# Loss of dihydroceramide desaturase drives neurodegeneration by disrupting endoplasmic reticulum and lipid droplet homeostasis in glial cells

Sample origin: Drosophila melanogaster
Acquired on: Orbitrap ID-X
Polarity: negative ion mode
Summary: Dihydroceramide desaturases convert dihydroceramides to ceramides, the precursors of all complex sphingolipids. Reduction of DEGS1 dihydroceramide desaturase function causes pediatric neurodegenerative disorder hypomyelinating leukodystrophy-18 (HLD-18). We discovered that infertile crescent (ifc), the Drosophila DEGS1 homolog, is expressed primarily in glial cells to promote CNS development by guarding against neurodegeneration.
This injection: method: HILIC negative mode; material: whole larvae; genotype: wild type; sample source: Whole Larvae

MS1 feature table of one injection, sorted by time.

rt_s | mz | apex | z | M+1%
230 | 83.025 | 7.9e4 | - | -
230 | 107.025 | 3.2e4 | - | -
230 | 157.052 | 2.7e4 | - | -
230 | 179.054 | 1.6e4 | - | -
230 | 506.168 | 3.7e4 | - | -
230 | 864.989 | 2.9e4 | - | -
231 | 92.025 | 6.2e4 | - | -
231 | 91.030 | 3.1e4 | - | -
231 | 865.322 | 1.9e4 | - | -
231 | 178.064 | 1.7e4 | - | -
231 | 141.021 | 6.9e4 | - | -
231 | 134.074 | 4.0e4 | - | -
232 | 267.082 | 5.7e4 | - | -
232 | 166.064 | 4.7e4 | - | -
232 | 267.087 | 1.4e4 | - | -
233 | 157.052 | 2.6e4 | - | -
233 | 156.041 | 2.3e4 | - | -
233 | 130.090 | 2.1e4 | - | -
234 | 196.065 | 1.8e4 | - | -
235 | 166.064 | 4.5e4 | - | -
235 | 157.052 | 2.7e4 | - | -
236 | 151.026 | 1.7e5 | - | -
236 | 97.041 | 7.1e4 | - | -
236 | 254.698 | 3.5e4 | 3 | 28
236 | 196.065 | 2.3e4 | - | -
236 | 237.125 | 1.5e4 | - | -
236 | 152.996 | 5.1e4 | - | -
236 | 159.031 | 2.5e4 | 1 | 11
237 | 129.019 | 6.2e4 | - | -
237 | 92.928 | 4.9e4 | - | -
237 | 151.026 | 1.6e5 | - | -
238 | 267.099 | 1.6e4 | - | -
238 | 148.063 | 1.5e4 | - | -
238 | 214.028 | 1.3e4 | - | -
238 | 91.022 | 3.5e4 | - | -
238 | 169.098 | 1.5e4 | - | -
239 | 178.051 | 2.0e5 | - | -
239 | 94.925 | 3.7e4 | - | -
239 | 208.935 | 3.2e4 | - | -
239 | 198.954 | 2.5e4 | - | -
239 | 98.967 | 1.2e5 | - | -
239 | 166.064 | 5.8e4 | - | -
239 | 256.094 | 3.8e4 | 1 | 13
239 | 168.061 | 2.1e4 | - | -
239 | 389.175 | 1.6e4 | - | -
239 | 210.932 | 1.5e4 | - | -
239 | 136.863 | 1.5e4 | - | -
240 | 152.996 | 8.6e4 | - | -
240 | 83.025 | 7.0e4 | - | -
240 | 137.036 | 1.7e4 | - | -
240 | 92.928 | 5.0e4 | - | -
240 | 72.943 | 2.0e4 | - | -
241 | 388.172 | 1.0e5 | - | -
241 | 70.946 | 2.3e4 | - | -
241 | 140.976 | 1.9e4 | - | -
241 | 141.021 | 5.6e4 | - | -
241 | 166.064 | 5.4e4 | - | -
241 | 686.142 | 2.8e4 | 1 | 23
241 | 342.566 | 1.5e4 | 2 | 27
242 | 142.973 | 1.7e4 | - | -
242 | 87.973 | 1.6e4 | - | -
243 | 686.143 | 2.2e4 | 1 | 30
243 | 187.098 | 5.0e4 | 1 | 8
243 | 233.078 | 3.9e4 | - | -
243 | 255.110 | 2.8e4 | - | -
243 | 157.052 | 2.8e4 | - | -
243 | 172.063 | 2.7e4 | - | -
243 | 196.065 | 2.0e4 | - | -
243 | 155.046 | 1.9e4 | - | -
244 | 237.088 | 1.8e5 | 1 | 11
244 | 278.125 | 3.2e4 | 1 | 14
244 | 124.988 | 2.1e4 | - | -
244 | 188.093 | 2.0e4 | - | -
244 | 572.116 | 1.7e4 | - | -
244 | 88.040 | 5.3e4 | - | -
244 | 116.072 | 4.6e4 | - | -
244 | 112.986 | 4.5e4 | - | -
244 | 116.035 | 3.9e4 | - | -
245 | 144.045 | 1.2e5 | 1 | 11
245 | 146.061 | 4.5e4 | 1 | 12
245 | 126.935 | 1.4e4 | - | -
245 | 119.035 | 1.3e4 | - | -
245 | 293.114 | 1.6e5 | 1 | 14
245 | 97.041 | 8.2e4 | - | -
245 | 132.868 | 6.5e4 | - | -
245 | 242.078 | 4.1e4 | 1 | 13
245 | 145.062 | 3.1e4 | - | -
245 | 141.031 | 2.7e4 | - | -
245 | 149.045 | 2.0e4 | - | -
245 | 132.030 | 1.9e4 | - | -
245 | 136.863 | 1.9e4 | - | -
245 | 199.028 | 1.9e4 | - | -
245 | 217.083 | 1.7e4 | - | -
245 | 329.029 | 1.5e4 | - | -
245 | 243.054 | 1.5e4 | - | -
245 | 249.062 | 8.5e4 | 1 | 9
245 | 141.021 | 6.2e4 | - | -
245 | 256.060 | 5.8e4 | 1 | 12
245 | 319.096 | 5.0e4 | 1 | 16
245 | 190.051 | 4.8e4 | - | -
245 | 260.089 | 4.5e4 | 1 | 12
245 | 171.078 | 3.8e4 | - | -
245 | 279.099 | 3.4e4 | 1 | 13
245 | 246.110 | 2.9e4 | - | -
245 | 161.057 | 2.5e4 | - | -
245 | 217.108 | 2.5e4 | - | -
245 | 130.041 | 2.2e4 | - | -
245 | 273.110 | 2.1e4 | - | -
245 | 283.030 | 1.9e4 | - | -
245 | 169.018 | 1.8e4 | - | -
245 | 181.037 | 1.8e4 | - | -
245 | 125.001 | 1.5e4 | - | -
245 | 118.066 | 1.3e4 | - | -
245 | 161.045 | 1.3e4 | - | -
246 | 135.030 | 1.7e5 | 1 | 5
246 | 259.130 | 1.6e5 | 1 | 9
246 | 305.081 | 8.3e4 | 1 | 13
246 | 191.020 | 6.9e4 | 1 | 7
246 | 131.046 | 5.3e4 | - | -
246 | 91.022 | 5.1e4 | - | -
246 | 232.094 | 3.5e4 | 1 | 15
246 | 316.151 | 2.8e4 | 1 | 17
246 | 245.114 | 2.3e4 | - | -
246 | 134.061 | 2.0e4 | - | -
246 | 323.098 | 1.8e4 | - | -
246 | 192.053 | 1.8e4 | - | -
246 | 167.023 | 1.6e4 | - | -
246 | 131.035 | 1.4e4 | - | -
246 | 227.104 | 1.4e4 | - | -
246 | 310.097 | 1.3e4 | - | -
246 | 88.004 | 8.0e4 | - | -
246 | 97.041 | 7.4e4 | - | -
246 | 165.040 | 5.7e4 | 1 | 8
246 | 91.030 | 4.0e4 | - | -
246 | 99.020 | 3.7e4 | - | -
246 | 134.865 | 3.1e4 | - | -
246 | 225.099 | 2.6e4 | - | -
246 | 215.093 | 1.6e4 | - | -
247 | 135.030 | 1.7e5 | - | -
247 | 96.977 | 1.6e4 | - | -
247 | 236.079 | 7.7e4 | - | -
247 | 97.041 | 7.4e4 | - | -
247 | 141.021 | 5.4e4 | - | -
247 | 175.072 | 4.2e4 | 1 | 7
247 | 159.031 | 2.9e4 | - | -
247 | 154.026 | 2.4e4 | - | -
247 | 201.088 | 1.5e4 | - | -
247 | 150.023 | 1.5e4 | - | -
248 | 145.014 | 2.8e4 | - | -
248 | 216.099 | 2.4e4 | 1 | 14
248 | 191.056 | 2.1e4 | - | -
248 | 174.041 | 1.3e4 | - | -
248 | 91.030 | 6.8e4 | - | -
249 | 88.040 | 1.1e5 | - | -
249 | 83.025 | 7.6e4 | - | -
249 | 112.052 | 5.0e4 | - | -
249 | 148.044 | 1.4e5 | - | -
249 | 76.970 | 6.4e4 | - | -
249 | 130.931 | 2.7e4 | - | -
250 | 179.056 | 5.1e4 | - | -
250 | 114.020 | 1.8e4 | - | -
250 | 123.045 | 1.3e4 | - | -
250 | 166.054 | 9.0e4 | - | -
250 | 91.030 | 8.5e4 | - | -
250 | 129.019 | 6.0e4 | - | -
250 | 147.030 | 4.7e4 | - | -
250 | 92.025 | 4.6e4 | - | -
250 | 90.010 | 4.5e4 | 1 | 5
250 | 87.009 | 2.8e4 | - | -
250 | 129.092 | 1.8e4 | 1 | 12
250 | 253.218 | 1.4e4 | - | -
251 | 211.001 | 7.1e4 | 1 | 6
251 | 99.020 | 7.0e4 | - | -
251 | 157.052 | 3.2e4 | - | -
251 | 283.264 | 1.1e5 | - | -
251 | 83.025 | 8.7e4 | 1 | 3
251 | 98.025 | 3.1e4 | - | -
251 | 283.068 | 2.7e4 | 1 | 12
251 | 200.057 | 2.2e4 | - | -
251 | 242.115 | 2.1e4 | - | -
251 | 629.291 | 1.6e4 | 1 | 34
251 | 254.016 | 1.4e4 | - | -
251 | 132.929 | 1.4e4 | - | -
252 | 173.082 | 4.7e4 | 1 | 11
252 | 124.015 | 1.6e4 | - | -
252 | 149.047 | 3.4e4 | - | -
252 | 458.117 | 2.1e4 | 1 | 21
253 | 91.022 | 1.1e5 | - | -
254 | 243.062 | 2.9e4 | - | -
254 | 91.030 | 8.4e4 | 1 | 6
254 | 83.025 | 8.3e4 | - | -
254 | 357.031 | 3.9e4 | 1 | 14
254 | 242.078 | 3.5e4 | - | -
254 | 299.063 | 3.0e4 | - | -
256 | 141.021 | 6.3e4 | - | -
256 | 97.041 | 4.8e4 | - | -
256 | 96.020 | 3.5e4 | - | -
256 | 167.033 | 2.7e4 | - | -
256 | 170.028 | 2.3e4 | - | -
256 | 142.026 | 1.5e4 | - | -
257 | 503.078 | 6.5e4 | - | -
257 | 114.936 | 5.5e4 | - | -
257 | 123.007 | 1.4e4 | - | -
257 | 182.032 | 6.7e4 | - | -
257 | 92.025 | 5.3e4 | - | -
257 | 96.020 | 5.5e4 | - | -
258 | 82.030 | 2.1e4 | - | -
258 | 336.046 | 1.6e5 | - | -
258 | 671.108 | 1.3e5 | 1 | 27
258 | 83.025 | 9.6e4 | - | -
258 | 503.079 | 8.1e4 | 1 | 16
258 | 923.152 | 6.4e4 | - | -
258 | 173.488 | 5.7e4 | - | -
258 | 839.137 | 3.4e4 | 2 | 58
258 | 83.763 | 1.7e4 | - | -
259 | 143.108 | 5.4e4 | - | -
259 | 83.763 | 1.7e4 | - | -
259 | 166.013 | 1.6e4 | - | -
259 | 96.020 | 6.2e4 | - | -
259 | 97.004 | 3.8e4 | - | -
259 | 115.076 | 2.7e4 | - | -
259 | 94.982 | 1.7e4 | - | -
259 | 100.040 | 1.4e4 | - | -
260 | 151.061 | 6.5e4 | - | -
260 | 173.489 | 5.6e4 | - | -
260 | 923.653 | 5.5e4 | 1 | 18
260 | 108.020 | 2.4e4 | - | -
260 | 924.154 | 2.0e4 | - | -
260 | 123.031 | 1.5e4 | - | -
260 | 197.022 | 1.5e4 | - | -
260 | 166.705 | 1.3e4 | - | -
260 | 121.041 | 4.3e4 | - | -
260 | 74.991 | 1.4e4 | - | -
260 | 503.080 | 7.1e4 | - | -
260 | 167.007 | 4.5e4 | 3 | 23
260 | 672.112 | 2.3e4 | - | -
261 | 357.031 | 4.1e4 | 1 | 21
261 | 335.059 | 3.9e4 | - | -
261 | 167.031 | 4.4e4 | - | -
261 | 120.057 | 1.4e4 | - | -
262 | 88.040 | 9.8e4 | - | -
262 | 76.970 | 8.9e4 | - | -
262 | 74.025 | 4.3e4 | - | -
262 | 335.037 | 2.7e4 | - | -
262 | 172.063 | 1.3e4 | - | -
263 | 83.025 | 8.3e4 | - | -
263 | 130.041 | 2.3e4 | - | -
263 | 199.001 | 2.1e4 | - | -
263 | 233.078 | 1.4e4 | - | -
263 | 91.022 | 1.1e5 | - | -
263 | 151.061 | 8.0e4 | - | -
264 | 116.051 | 8.5e4 | - | -
264 | 166.975 | 2.0e4 | - | -
264 | 363.079 | 8.7e4 | - | -
264 | 189.003 | 5.3e4 | - | -
264 | 227.045 | 1.7e4 | 2 | 38
264 | 199.170 | 1.4e4 | - | -
264 | 112.052 | 6.4e4 | - | -
265 | 103.040 | 4.0e4 | - | -
265 | 165.042 | 1.3e4 | - | -
265 | 196.054 | 5.4e4 | 1 | 20
265 | 123.902 | 4.5e4 | - | -
265 | 114.936 | 4.5e4 | - | -
265 | 143.046 | 1.6e4 | - | -
266 | 455.098 | 1.6e4 | 1 | 29
266 | 109.041 | 1.3e4 | - | -
266 | 91.022 | 1.2e5 | - | -
266 | 304.034 | 5.1e4 | 1 | 11
266 | 96.977 | 2.8e4 | - | -
266 | 171.077 | 2.1e4 | - | -
266 | 284.268 | 2.0e4 | - | -
266 | 204.080 | 1.5e4 | - | -
267 | 97.041 | 6.2e4 | - | -
267 | 142.066 | 4.5e4 | 1 | 10
267 | 157.052 | 2.6e4 | - | -
267 | 159.093 | 1.4e4 | - | -
267 | 116.051 | 1.3e5 | 1 | 8
268 | 99.020 | 6.4e4 | 1 | 4
268 | 136.943 | 6.4e4 | - | -
268 | 114.056 | 5.8e4 | - | -
268 | 114.936 | 4.5e4 | - | -
268 | 103.040 | 4.4e4 | - | -
268 | 116.025 | 4.4e4 | - | -
268 | 157.052 | 2.9e4 | - | -
268 | 226.996 | 2.1e4 | - | -
268 | 173.489 | 1.5e4 | - | -
268 | 205.089 | 1.4e4 | - | -
268 | 274.049 | 1.3e4 | - | -
269 | 413.071 | 1.2e5 | 1 | 9
269 | 110.940 | 3.2e4 | - | -
269 | 232.094 | 1.3e4 | - | -
269 | 99.020 | 6.9e4 | 1 | 4
269 | 225.065 | 1.5e4 | - | -
269 | 342.119 | 1.4e4 | 1 | 16
269 | 130.051 | 1.3e4 | - | -
270 | 91.030 | 8.8e4 | - | -
270 | 76.970 | 7.5e4 | - | -
270 | 135.945 | 6.4e4 | - | -
270 | 107.025 | 2.6e4 | - | -
270 | 236.078 | 2.5e4 | - | -
270 | 130.041 | 2.0e4 | - | -
270 | 134.895 | 1.4e4 | - | -
270 | 203.088 | 1.3e4 | - | -
270 | 92.025 | 4.4e4 | - | -
270 | 132.020 | 2.0e4 | - | -
270 | 136.052 | 1.3e4 | - | -
271 | 98.025 | 3.6e4 | - | -
271 | 91.022 | 1.2e5 | - | -
272 | 166.054 | 8.8e4 | - | -
272 | 97.041 | 5.9e4 | - | -
272 | 114.936 | 4.3e4 | - | -
272 | 95.980 | 3.8e4 | - | -
272 | 88.040 | 9.8e4 | - | -
272 | 147.030 | 6.1e4 | - | -
272 | 146.082 | 2.9e4 | - | -
272 | 103.004 | 2.6e4 | - | -
272 | 182.022 | 1.7e4 | - | -
273 | 92.025 | 4.4e4 | - | -
273 | 157.052 | 2.7e4 | - | -
273 | 130.041 | 1.8e4 | - | -
273 | 221.093 | 1.7e4 | - | -
273 | 239.077 | 1.3e4 | - | -
273 | 140.010 | 1.3e4 | - | -
274 | 165.040 | 1.0e5 | - | -
274 | 99.020 | 6.7e4 | - | -
274 | 87.009 | 6.6e4 | - | -
275 | 91.030 | 7.2e4 | - | -
275 | 99.020 | 6.1e4 | - | -
275 | 123.902 | 4.9e4 | - | -
276 | 165.040 | 1.2e5 | 1 | 5
276 | 132.929 | 1.9e4 | - | -
277 | 123.902 | 6.8e4 | - | -
277 | 174.017 | 4.6e4 | - | -
277 | 130.931 | 4.0e4 | - | -
277 | 351.056 | 1.5e4 | - | -
277 | 117.075 | 1.2e5 | 1 | 2
277 | 87.009 | 1.2e5 | - | -
277 | 83.025 | 6.7e4 | - | -
277 | 114.936 | 5.2e4 | - | -
277 | 177.029 | 4.8e4 | 1 | 9
278 | 113.024 | 4.6e4 | - | -
278 | 87.009 | 1.0e5 | 1 | 5
278 | 88.041 | 7.5e4 | - | -
278 | 116.928 | 5.7e4 | - | -
279 | 116.934 | 2.7e4 | - | -
279 | 125.900 | 2.5e4 | - | -
279 | 130.041 | 1.8e4 | - | -
279 | 351.057 | 1.4e4 | - | -
279 | 373.039 | 1.3e4 | - | -
280 | 115.004 | 1.0e5 | 1 | 5
280 | 90.010 | 3.4e4 | - | -
280 | 92.025 | 3.1e4 | - | -
280 | 470.061 | 1.5e4 | - | -
281 | 267.074 | 5.5e4 | - | -
281 | 132.868 | 3.4e4 | - | -
281 | 136.892 | 2.6e4 | - | -
281 | 175.030 | 2.2e4 | - | -
281 | 134.865 | 1.8e4 | - | -
281 | 87.009 | 8.9e4 | - | -
281 | 115.053 | 2.7e4 | - | -
281 | 120.012 | 1.7e4 | - | -
282 | 101.025 | 9.1e4 | - | -
282 | 175.021 | 2.4e4 | - | -
282 | 173.489 | 1.6e4 | - | -
282 | 470.063 | 1.3e4 | - | -
283 | 143.035 | 1.3e5 | - | -
283 | 363.074 | 9.8e4 | 1 | 10
283 | 391.572 | 2.9e4 | - | -
283 | 274.950 | 2.7e4 | - | -
283 | 211.084 | 2.0e4 | - | -
283 | 362.077 | 1.8e4 | - | -
284 | 294.029 | 2.7e4 | 1 | 16
284 | 115.053 | 3.9e4 | - | -
284 | 110.940 | 1.8e4 | - | -
284 | 116.928 | 1.0e5 | - | -
284 | 71.014 | 9.4e4 | - | -
284 | 784.153 | 8.6e4 | 1 | 32
284 | 368.108 | 2.8e4 | - | -
284 | 117.928 | 1.3e4 | - | -
285 | 362.078 | 1.7e4 | - | -
285 | 173.488 | 1.6e4 | - | -
285 | 87.009 | 8.1e4 | - | -
285 | 391.572 | 2.8e4 | 2 | 39
286 | 142.051 | 1.7e4 | - | -
286 | 88.041 | 5.7e4 | - | -
286 | 179.056 | 4.8e4 | 1 | 10
287 | 101.024 | 1.7e5 | - | -
287 | 85.030 | 2.3e4 | - | -
287 | 115.062 | 1.4e4 | - | -
287 | 143.035 | 1.5e5 | - | -
287 | 71.014 | 1.2e5 | 1 | 4
287 | 157.037 | 1.1e5 | - | -
287 | 366.109 | 7.2e4 | - | -
287 | 91.030 | 5.7e4 | - | -
287 | 131.035 | 5.1e4 | - | -
287 | 119.035 | 3.0e4 | - | -
287 | 125.024 | 2.2e4 | - | -
287 | 242.052 | 1.8e4 | - | -
287 | 130.041 | 1.8e4 | - | -
287 | 283.030 | 1.4e4 | - | -
